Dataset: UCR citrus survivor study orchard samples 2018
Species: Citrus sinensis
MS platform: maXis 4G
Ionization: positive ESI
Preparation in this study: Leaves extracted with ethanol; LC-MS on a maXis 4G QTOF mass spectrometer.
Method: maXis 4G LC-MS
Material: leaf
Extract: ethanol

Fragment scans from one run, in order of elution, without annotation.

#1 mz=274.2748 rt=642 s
77.003/6
80.944/9
124.085/11
125.096/13
174.909/10
176.079/17
188.999/9
201.866/10
217.079/11
225.887/7
227.876/11
231.873/10
244.897/9
274.275/100

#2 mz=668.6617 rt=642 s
106.963/16
125.100/16
184.070/19
253.967/18
264.266/31
282.277/25
293.172/17
298.279/31
300.297/26
311.292/28
339.226/36
340.241/19
383.405/20
430.092/27
467.207/16
507.420/18
602.496/16
640.694/16
665.428/19
666.426/23
666.654/45
668.660/100

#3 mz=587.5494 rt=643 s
94.072/8
123.047/11
139.033/7
209.016/7
209.052/8
214.041/11
215.089/17
220.189/8
233.033/7
313.157/7
314.119/7
339.139/7
353.249/7
386.940/7
393.084/7
413.229/7
417.954/8
453.970/7
512.115/7
550.999/8
585.416/9
587.557/100

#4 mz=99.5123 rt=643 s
78.001/22
78.999/16
79.995/12
86.873/9
87.017/13
88.005/62
88.022/18
89.003/8
97.009/100
97.952/7
98.008/51

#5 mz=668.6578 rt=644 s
186.056/15
257.275/15
262.924/15
267.123/16
300.291/29
311.296/100
316.280/14
330.900/19
339.232/28
462.869/15
470.070/15
507.421/41
519.419/16
549.414/14
583.433/18
630.060/17
641.917/16
649.661/24
665.534/14
666.616/15
666.673/40
668.658/78

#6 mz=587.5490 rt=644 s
104.999/12
117.954/11
180.181/9
181.081/9
215.122/11
219.927/11
224.078/16
224.247/13
238.051/13
279.227/10
286.147/11
300.253/10
337.160/10
363.182/10
379.152/13
462.868/10
478.342/10
512.716/10
518.212/12
521.456/12
547.672/12
587.549/100

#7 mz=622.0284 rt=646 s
98.971/3
125.992/4
179.108/3
227.927/3
243.942/4
245.078/3
245.806/3
248.092/3
254.937/2
256.112/3
269.937/3
340.358/6
383.411/3
402.852/3
428.946/3
455.990/3
477.992/5
540.003/5
546.518/3
584.489/4
620.433/3
622.032/100

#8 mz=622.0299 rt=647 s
80.948/3
185.948/3
203.119/2
225.930/3
227.927/4
236.240/4
247.932/4
248.917/3
248.965/3
254.927/6
269.937/5
282.275/4
290.927/3
307.165/4
311.944/3
325.868/2
455.991/2
459.211/2
477.987/3
540.010/10
619.855/2
622.026/100

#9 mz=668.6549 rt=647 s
81.071/11
179.000/12
238.057/13
242.858/13
264.268/19
272.912/12
280.260/21
280.835/16
282.276/18
298.274/22
307.156/11
311.300/30
339.234/30
358.103/12
390.296/12
488.880/15
507.421/31
521.756/15
531.060/18
583.414/17
666.641/53
668.660/100

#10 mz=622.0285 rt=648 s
167.942/3
190.975/3
227.925/4
232.925/3
245.931/3
254.259/5
267.938/3
282.273/3
285.957/3
287.949/3
288.936/4
311.948/8
331.956/5
350.379/3
369.397/3
398.894/3
413.974/4
426.738/3
477.872/3
477.991/9
540.003/3
622.030/100

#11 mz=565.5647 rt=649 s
177.092/20
195.097/24
214.890/25
251.920/20
269.866/22
281.304/47
282.235/21
282.295/76
283.283/31
299.306/32
309.312/27
310.309/100
349.160/22
362.390/19
389.282/19
405.309/21
432.667/19
433.272/19
504.401/20
519.260/21
563.268/20
563.554/20

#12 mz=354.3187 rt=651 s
83.088/11
94.036/11
101.022/16
111.118/11
129.073/21
152.079/10
157.091/18
161.117/14
161.972/11
172.005/14
181.886/11
195.201/11
195.216/11
289.850/12
295.155/15
310.968/13
313.287/31
330.832/12
331.303/100
332.306/32
349.325/28
354.321/87

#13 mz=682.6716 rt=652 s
81.071/18
82.945/19
166.170/22
263.171/12
278.298/19
281.141/13
282.283/15
286.267/19
300.287/26
316.287/12
326.267/13
379.056/13
410.403/12
424.414/12
429.176/17
473.981/12
505.351/12
661.651/13
679.488/14
680.643/15
680.702/27
682.665/100

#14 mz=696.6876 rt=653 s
95.085/25
205.088/21
213.111/19
219.138/21
223.249/21
251.124/19
262.254/18
263.255/27
264.256/25
278.279/22
282.281/27
294.182/21
296.290/38
296.941/25
300.282/22
311.295/79
431.210/19
438.428/47
585.585/20
595.379/18
694.663/20
696.684/100

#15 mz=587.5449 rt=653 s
139.073/14
192.078/10
196.053/10
209.083/13
211.078/15
217.079/10
237.005/10
249.219/11
255.111/11
281.070/10
311.150/12
317.242/11
319.080/11
327.139/9
341.152/10
348.292/10
389.087/9
406.699/10
425.129/9
443.149/12
494.019/10
587.547/100

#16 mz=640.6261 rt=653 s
95.084/28
123.055/30
128.957/27
136.885/100
139.110/26
193.190/30
213.243/26
226.253/27
236.238/44
237.117/38
238.263/34
250.253/33
257.273/31
265.278/29
268.260/52
272.253/45
300.295/34
367.185/36
622.611/34
637.625/33
638.639/49
640.619/48

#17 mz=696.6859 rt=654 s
81.029/49
81.067/59
97.064/66
112.078/48
250.252/65
280.266/65
285.136/45
292.304/49
299.038/49
308.330/57
310.309/90
311.290/100
314.306/61
330.306/89
383.177/57
393.186/50
410.415/59
424.410/52
438.440/76
676.668/66
694.618/59
694.676/81

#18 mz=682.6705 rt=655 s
137.125/16
155.056/19
155.139/17
171.015/17
198.089/16
212.243/19
223.103/19
296.290/23
298.271/38
299.279/22
300.292/44
301.280/17
314.301/27
338.184/19
342.330/16
425.453/20
571.476/17
662.666/24
675.987/17
679.331/18
680.699/29
682.677/100

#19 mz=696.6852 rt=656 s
175.848/17
185.986/17
197.085/19
249.238/17
250.265/18
264.273/22
265.278/21
282.280/19
300.255/18
311.301/22
312.294/33
313.307/17
314.275/21
316.276/18
331.302/17
410.390/30
421.236/19
495.421/17
549.288/17
693.594/19
694.677/47
696.682/100

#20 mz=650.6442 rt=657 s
109.103/20
162.100/16
220.913/19
240.279/25
250.251/17
254.246/35
254.286/23
257.029/22
264.271/100
269.265/26
282.271/35
296.294/17
302.842/20
318.296/17
323.223/18
376.387/29
378.398/20
396.419/18
414.445/19
634.640/18
648.633/20
650.637/84

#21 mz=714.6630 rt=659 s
95.085/12
125.027/13
167.931/13
171.982/15
184.077/41
193.077/14
195.102/13
205.084/14
237.115/14
253.216/14
280.285/13
294.267/14
296.158/13
316.286/13
318.295/16
320.857/14
341.166/15
431.346/15
701.724/15
711.699/19
712.687/77
714.666/100

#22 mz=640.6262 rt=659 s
81.069/23
121.106/22
122.012/22
139.006/26
149.136/18
181.133/17
243.051/19
254.246/24
271.123/19
273.942/18
282.289/17
292.290/21
322.922/18
365.164/22
411.163/18
488.927/18
519.081/18
553.044/18
620.647/21
629.665/22
638.638/32
640.619/100

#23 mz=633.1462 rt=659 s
91.059/10
126.951/12
195.013/20
197.081/18
205.191/11
223.060/13
225.050/22
258.867/12
266.297/11
268.268/12
273.079/17
288.894/10
358.230/12
362.388/11
445.226/14
500.884/12
514.399/12
577.346/12
589.015/13
603.378/12
612.381/12
633.149/100

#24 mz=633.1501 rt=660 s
99.085/5
101.070/4
109.063/4
123.043/9
126.090/4
131.072/4
156.081/4
237.115/4
270.839/3
287.004/3
297.085/4
332.858/3
355.068/6
357.068/5
372.101/8
458.771/4
624.970/5
627.518/4
630.327/3
631.331/4
631.500/4
633.149/100

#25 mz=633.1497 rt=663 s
124.046/7
211.175/3
223.093/4
225.053/3
268.002/2
274.270/3
295.148/3
298.972/3
299.061/6
312.095/3
371.104/2
372.108/6
373.101/3
378.298/3
447.121/3
448.116/3
592.801/3
605.750/4
618.199/3
630.285/4
631.328/4
633.150/100

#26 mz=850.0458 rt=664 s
97.102/10
168.065/8
184.075/75
197.086/8
227.928/16
253.982/8
330.309/7
366.141/11
429.208/8
454.431/7
474.359/7
584.000/7
675.982/19
695.991/11
807.882/11
807.996/100
808.995/14
846.707/11
847.448/8
847.667/7
848.542/7
850.053/40

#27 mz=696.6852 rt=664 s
137.135/17
177.110/27
185.984/16
208.845/21
212.097/20
212.930/18
262.258/27
264.262/16
282.283/25
298.278/24
311.292/100
328.318/22
330.294/21
353.198/18
372.306/18
676.670/21
693.441/32
693.514/32
694.453/17
694.670/22
694.693/29
696.680/98

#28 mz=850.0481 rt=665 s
184.076/30
249.073/5
265.044/8
299.930/6
333.200/7
356.102/9
374.143/5
410.900/6
427.843/6
439.235/5
449.193/7
504.181/6
563.467/5
565.589/7
664.911/6
764.801/5
808.008/100
809.001/22
810.004/6
846.850/6
847.719/7
850.044/31

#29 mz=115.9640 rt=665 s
96.941/18
98.071/21
102.947/15
115.964/100

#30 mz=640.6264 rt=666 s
109.107/12
143.109/12
166.136/13
209.155/12
226.249/12
237.241/12
242.243/13
251.263/17
252.260/12
267.126/13
272.263/29
300.292/27
302.987/13
309.200/13
311.321/13
312.844/13
395.179/15
440.738/11
556.730/11
618.009/12
638.644/20
640.631/100

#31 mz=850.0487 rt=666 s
98.061/7
123.043/9
135.046/9
138.056/15
164.955/7
168.071/6
184.072/24
185.081/8
248.934/9
261.147/8
264.267/12
295.945/6
299.925/12
424.835/7
467.276/9
472.940/7
675.985/11
807.996/100
809.006/15
826.624/8
847.780/10
850.038/33

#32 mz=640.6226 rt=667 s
184.889/37
215.086/47
236.238/35
254.249/49
264.264/83
271.284/36
272.259/58
286.272/54
300.291/73
312.328/38
316.880/41
362.389/36
363.143/35
364.391/43
396.412/41
437.197/44
446.709/38
558.860/37
583.513/41
638.314/40
638.362/38
638.653/100

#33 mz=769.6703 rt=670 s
164.984/23
169.130/17
178.998/53
180.982/32
184.074/69
194.994/32
197.010/30
204.094/19
226.952/16
253.143/16
279.221/16
295.056/16
305.185/17
308.294/23
334.310/16
384.326/16
407.846/17
435.314/17
649.022/16
662.836/25
767.584/19
769.676/100

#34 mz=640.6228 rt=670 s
111.114/13
123.118/14
135.044/13
152.148/17
195.097/13
223.099/22
224.240/20
226.259/15
255.256/14
263.086/13
266.291/18
267.126/16
279.283/20
295.118/14
300.287/23
301.292/20
311.182/13
336.797/17
469.358/23
508.743/15
638.644/54
640.624/100

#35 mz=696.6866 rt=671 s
132.984/15
175.915/16
209.037/15
262.254/31
282.272/45
286.278/18
294.277/17
296.302/14
298.290/18
300.297/43
311.295/32
312.293/23
313.309/20
358.816/15
483.296/15
560.367/16
599.604/15
659.380/16
693.367/16
694.467/16
694.680/26
696.681/100

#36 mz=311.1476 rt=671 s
95.051/16
97.100/22
137.059/31
143.076/18
169.124/28
172.987/27
178.133/36
179.070/19
179.105/22
181.077/56
182.088/19
237.110/49
268.963/22
280.117/27
309.131/100
311.145/24

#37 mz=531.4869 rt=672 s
85.101/9
120.970/10
137.054/8
167.149/11
179.069/8
198.090/9
207.910/9
213.019/15
253.085/10
267.122/10
318.800/9
364.793/8
384.826/12
421.766/9
479.387/9
497.378/11
503.829/8
514.349/9
519.493/14
520.433/11
529.414/16
531.486/100

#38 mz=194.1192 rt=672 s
115.963/8
119.942/10
124.080/5
135.046/36
151.943/23
152.943/10
166.093/7
169.999/13
172.974/17
194.117/100

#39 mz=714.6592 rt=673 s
123.046/17
133.105/11
137.058/15
193.057/12
242.251/17
245.070/14
280.255/12
282.298/13
292.233/12
294.283/12
314.279/12
315.270/14
316.284/38
330.299/22
331.317/16
339.141/13
368.896/14
469.510/14
481.377/12
498.821/11
712.678/40
714.667/100

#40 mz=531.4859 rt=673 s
87.043/9
99.079/18
109.026/8
123.040/10
123.080/8
139.075/13
152.068/10
155.107/9
183.045/10
194.999/10
212.946/8
236.239/8
261.885/8
264.254/9
286.176/9
341.178/10
455.266/10
463.263/9
466.154/9
489.707/10
497.784/9
531.487/100

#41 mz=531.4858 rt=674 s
97.063/8
109.101/10
124.084/9
124.121/13
125.026/10
137.137/10
138.063/10
167.104/10
171.027/12
176.996/12
179.103/12
227.014/14
240.106/9
243.104/12
251.124/10
254.049/9
263.047/13
468.001/9
479.324/8
528.295/8
529.441/10
531.485/100

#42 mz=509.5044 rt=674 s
154.006/16
184.076/14
200.065/13
226.216/25
235.131/14
252.789/18
254.247/100
255.253/24
256.270/13
271.277/28
281.291/16
282.283/57
299.145/13
310.312/16
333.982/13
335.148/12
337.167/13
348.163/13
376.851/12
427.240/13
455.432/13
468.984/13

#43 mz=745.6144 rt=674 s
103.034/9
104.109/9
109.104/9
124.998/10
151.083/10
184.074/100
220.027/11
235.213/9
245.110/9
249.030/11
260.208/10
282.280/19
353.190/11
398.726/9
496.977/10
541.449/10
600.033/9
605.556/30
683.655/9
708.299/9
743.481/10
743.710/15

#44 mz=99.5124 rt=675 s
79.000/40
79.997/8
88.004/100
97.010/72
98.001/10

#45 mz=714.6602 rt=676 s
133.063/19
135.037/17
181.084/15
184.072/38
185.082/15
244.141/17
280.271/25
283.287/38
298.272/29
300.308/17
307.143/15
307.327/18
325.113/19
330.300/23
379.141/15
507.961/18
696.638/23
710.428/15
712.377/16
712.690/55
712.764/27
714.669/100

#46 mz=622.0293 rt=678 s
113.131/4
137.060/6
232.964/4
244.923/5
245.934/4
246.922/5
254.244/9
269.930/5
282.279/6
311.944/4
350.379/4
366.199/5
368.388/10
371.144/5
393.974/5
415.975/8
434.004/4
498.999/4
540.009/9
541.024/5
605.602/4
622.031/100

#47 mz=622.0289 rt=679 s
95.086/4
97.102/5
125.134/3
183.952/7
184.889/5
192.115/3
192.975/3
225.073/3
232.921/4
236.234/6
254.253/3
255.106/3
256.265/4
274.931/6
283.115/5
333.951/4
340.357/5
350.377/8
382.404/5
540.018/6
604.611/3
622.029/100

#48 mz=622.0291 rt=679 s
123.012/4
149.135/4
213.229/4
223.067/4
236.234/4
245.937/4
247.929/6
268.264/5
269.940/4
282.280/5
284.294/5
290.927/6
323.153/4
330.739/4
350.382/10
351.961/4
368.389/6
475.989/10
540.017/8
540.491/4
619.478/5
622.032/100

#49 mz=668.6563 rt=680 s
83.082/15
121.102/11
127.038/10
131.126/11
212.974/11
264.270/31
280.264/16
282.276/28
286.276/11
300.292/61
301.293/13
311.297/34
312.300/10
339.237/20
340.238/22
391.273/10
507.421/45
508.422/12
628.536/11
653.468/16
666.639/45
668.657/100

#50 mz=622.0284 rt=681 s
83.052/5
137.100/4
192.041/5
228.974/5
254.245/11
268.923/5
272.929/5
282.282/9
283.285/5
290.924/6
291.125/5
340.351/5
350.370/7
351.972/4
367.174/6
368.386/9
385.762/5
455.989/5
475.997/5
540.014/7
606.607/5
622.030/100

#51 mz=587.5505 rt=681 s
80.949/77
123.089/91
137.052/58
169.199/60
179.099/65
195.103/91
256.251/65
280.115/79
300.262/72
311.169/67
365.198/81
385.266/67
422.931/88
435.190/67
458.211/67
482.804/56
529.441/56
545.066/67
566.976/74
567.497/65
584.287/100
585.478/65

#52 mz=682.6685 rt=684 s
82.075/8
165.047/7
228.925/7
268.301/7
278.285/8
280.275/12
282.281/20
283.094/7
297.090/7
298.268/7
300.294/17
301.287/6
312.327/9
314.302/18
316.286/8
325.159/8
328.326/9
396.434/8
399.393/9
680.392/10
680.688/17
682.665/100

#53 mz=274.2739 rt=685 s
80.938/7
82.945/8
90.976/4
101.058/11
107.967/8
125.096/10
155.980/10
251.865/8
254.256/6
255.253/9
256.263/10
274.277/100

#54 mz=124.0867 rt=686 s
84.962/20
98.961/29
101.947/18
115.966/37
116.973/59
122.026/10
124.090/100

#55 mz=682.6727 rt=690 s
209.878/6
222.271/6
235.130/6
278.288/12
282.282/9
286.271/19
292.299/6
297.299/10
298.270/13
300.293/16
312.332/7
314.305/13
316.152/6
328.140/6
438.452/7
628.352/8
663.642/6
679.514/6
679.686/11
680.646/15
680.687/14
682.668/100

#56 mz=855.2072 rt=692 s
149.056/7
169.050/10
184.073/22
203.051/7
204.090/8
252.266/7
284.051/8
355.057/7
356.068/11
372.105/10
433.086/7
539.290/9
560.277/7
563.950/10
718.327/7
808.004/9
809.011/8
842.841/9
843.337/9
851.547/11
853.690/9
855.204/100

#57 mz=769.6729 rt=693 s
86.092/15
165.987/33
179.000/100
184.078/52
194.997/64
197.014/38
200.926/18
210.991/33
213.004/45
229.000/21
258.003/17
278.286/17
282.278/17
293.282/15
354.165/17
364.977/16
409.236/17
427.924/16
631.611/15
633.169/19
766.647/17
769.678/89

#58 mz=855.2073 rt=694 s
128.068/6
147.067/7
156.174/6
184.076/27
223.064/11
266.997/11
269.132/9
299.062/9
349.987/7
356.068/12
357.067/17
358.028/6
359.186/7
372.087/9
373.108/7
419.021/6
446.118/14
561.971/7
808.999/11
851.038/9
852.232/7
855.207/100

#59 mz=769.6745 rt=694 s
95.086/27
123.039/29
125.003/31
131.095/26
139.037/26
164.983/100
175.135/29
179.005/74
180.983/49
195.991/36
196.991/76
197.007/50
213.008/49
214.008/29
229.005/30
230.984/28
300.251/28
405.330/28
449.315/28
766.730/32
767.824/26
769.679/98

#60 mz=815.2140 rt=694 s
95.085/9
121.099/10
123.043/11
149.041/13
172.040/9
179.000/11
184.074/100
221.085/11
239.100/14
281.045/11
282.055/13
295.104/13
299.066/19
300.066/12
339.056/9
355.071/51
356.070/11
358.079/11
551.513/12
811.649/12
812.771/9
813.675/17

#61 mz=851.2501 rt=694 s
137.000/8
167.944/10
175.987/8
184.073/18
225.931/9
236.961/8
267.002/10
282.054/8
285.013/9
299.062/11
319.941/9
355.068/38
356.060/9
359.024/18
371.102/20
373.100/22
445.125/16
503.960/8
670.601/11
695.989/8
808.001/100
809.000/8

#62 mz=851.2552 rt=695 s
149.045/7
181.089/6
184.075/15
223.064/10
227.927/7
285.007/10
299.062/7
300.057/13
319.936/8
355.066/18
356.071/10
357.066/8
359.027/9
371.101/32
372.102/13
429.092/6
445.120/12
807.927/7
808.000/100
809.006/12
848.752/6
849.721/6

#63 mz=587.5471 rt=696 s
99.044/9
148.984/9
183.112/11
185.892/8
199.024/13
256.121/13
266.119/16
289.131/9
303.159/11
307.021/9
311.142/15
326.082/10
342.771/8
356.351/10
424.379/9
514.437/11
532.367/11
572.352/12
584.437/10
585.194/11
585.538/10
587.542/100
